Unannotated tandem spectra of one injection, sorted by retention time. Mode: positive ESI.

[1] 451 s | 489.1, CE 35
# peak_mz | Intensity
399.0 | 21
400.1 | 67
401.2 | 999
418.3 | 31
425.1 | 25
428.6 | 25
442.7 | 32
470.3 | 55
471.0 | 153
472.0 | 68
488.9 | 43

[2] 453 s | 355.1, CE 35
# peak_mz | Intensity
267.0 | 999
285.0 | 137
336.9 | 35
339.1 | 43

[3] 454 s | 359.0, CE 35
# peak_mz | Intensity
264.9 | 72
268.1 | 59
269.0 | 228
270.0 | 269
271.0 | 133
279.1 | 26
285.8 | 50
286.9 | 63
288.0 | 25
327.0 | 121
341.0 | 999
342.0 | 58
343.0 | 28
358.9 | 53

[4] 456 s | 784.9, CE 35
# peak_mz | Intensity
475.6 | 39
489.3 | 34
493.3 | 116
494.0 | 59
509.0 | 55
540.1 | 45
552.4 | 67
556.1 | 68
579.8 | 77
580.9 | 120
596.1 | 85
596.8 | 47
599.1 | 43
605.8 | 37
631.1 | 40
649.1 | 128
652.1 | 52
668.3 | 182
669.8 | 605
670.9 | 999
671.9 | 35
686.4 | 33
688.8 | 107
689.6 | 381
690.9 | 646
701.4 | 79
708.5 | 105
714.8 | 107
723.0 | 100
726.5 | 100
730.9 | 47
740.1 | 35
749.0 | 76
766.1 | 347
766.8 | 546
783.2 | 61

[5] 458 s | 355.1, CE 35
# peak_mz | Intensity
267.0 | 999
284.8 | 137
339.1 | 44

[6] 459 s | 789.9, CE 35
# peak_mz | Intensity
347.9 | 63
363.5 | 31
541.2 | 42
543.9 | 63
562.0 | 90
564.2 | 27
593.2 | 27
623.4 | 51
649.3 | 146
653.1 | 117
654.1 | 216
657.9 | 112
659.1 | 118
675.0 | 830
676.0 | 318
678.8 | 94
692.3 | 143
694.6 | 427
695.9 | 999
698.2 | 36
700.8 | 84
709.6 | 72
713.1 | 48
727.3 | 47
728.8 | 126
740.1 | 225
743.8 | 101
745.0 | 36
758.1 | 48
770.9 | 525
771.8 | 596
772.9 | 747

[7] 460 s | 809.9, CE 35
# peak_mz | Intensity
623.0 | 54
696.1 | 29
696.9 | 54
716.9 | 593
733.7 | 31
734.5 | 54
774.8 | 65
792.0 | 531
792.8 | 999
793.8 | 34
809.6 | 63

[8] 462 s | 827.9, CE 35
# peak_mz | Intensity
526.9 | 29
551.1 | 21
616.9 | 71
641.0 | 160
661.0 | 47
674.6 | 45
692.2 | 120
692.9 | 240
695.8 | 58
697.3 | 134
698.1 | 123
698.7 | 53
714.2 | 999
715.1 | 555
732.8 | 283
733.7 | 51
734.7 | 362
735.4 | 21
750.9 | 51
752.7 | 50
754.4 | 43
774.5 | 32
786.5 | 30
787.9 | 123
792.0 | 180
808.8 | 46
809.8 | 489
811.1 | 661
812.1 | 85

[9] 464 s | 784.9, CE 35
# peak_mz | Intensity
349.0 | 44
355.1 | 49
378.4 | 28
420.8 | 44
434.9 | 31
444.9 | 51
459.3 | 35
482.9 | 64
536.8 | 97
556.2 | 86
557.1 | 38
558.1 | 61
577.1 | 28
587.2 | 83
596.8 | 78
621.1 | 29
626.9 | 48
652.2 | 168
669.2 | 80
670.2 | 629
670.8 | 350
678.9 | 22
686.9 | 34
688.6 | 35
689.2 | 125
690.9 | 940
692.1 | 126
707.7 | 71
713.9 | 110
727.1 | 22
741.1 | 64
759.1 | 44
766.1 | 186
767.0 | 999
768.2 | 134
784.9 | 60

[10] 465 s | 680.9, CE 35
# peak_mz | Intensity
337.1 | 22
430.9 | 23
493.0 | 78
565.8 | 28
567.1 | 30
585.4 | 36
586.8 | 999
604.8 | 71
661.8 | 32
662.9 | 57

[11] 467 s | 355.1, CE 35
# peak_mz | Intensity
267.0 | 999
284.9 | 145
339.0 | 33

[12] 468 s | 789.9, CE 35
# peak_mz | Intensity
387.1 | 149
429.1 | 92
434.1 | 99
514.0 | 157
525.2 | 65
543.1 | 50
551.6 | 67
552.7 | 66
561.8 | 82
602.0 | 41
607.2 | 29
638.9 | 122
653.2 | 199
654.1 | 161
657.3 | 207
674.9 | 994
675.9 | 978
690.8 | 153
692.4 | 87
694.4 | 303
695.5 | 999
696.2 | 278
697.0 | 97
703.6 | 132
726.0 | 99
728.4 | 57
743.3 | 42
746.3 | 61
748.9 | 180
753.2 | 174
754.0 | 156
771.1 | 410
772.1 | 688
773.0 | 211
789.8 | 70

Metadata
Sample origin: Homo sapiens
Mass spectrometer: Thermo LTQ XL
Run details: treatment: exercise on treadmill; material: sweat; method: gel loaded with 2ug_Protein; fraction: gel slice E; chromatography: Reversed phase; Easy-Spray PepMap 50µm x 150µm, 100Å, 2µm
Study: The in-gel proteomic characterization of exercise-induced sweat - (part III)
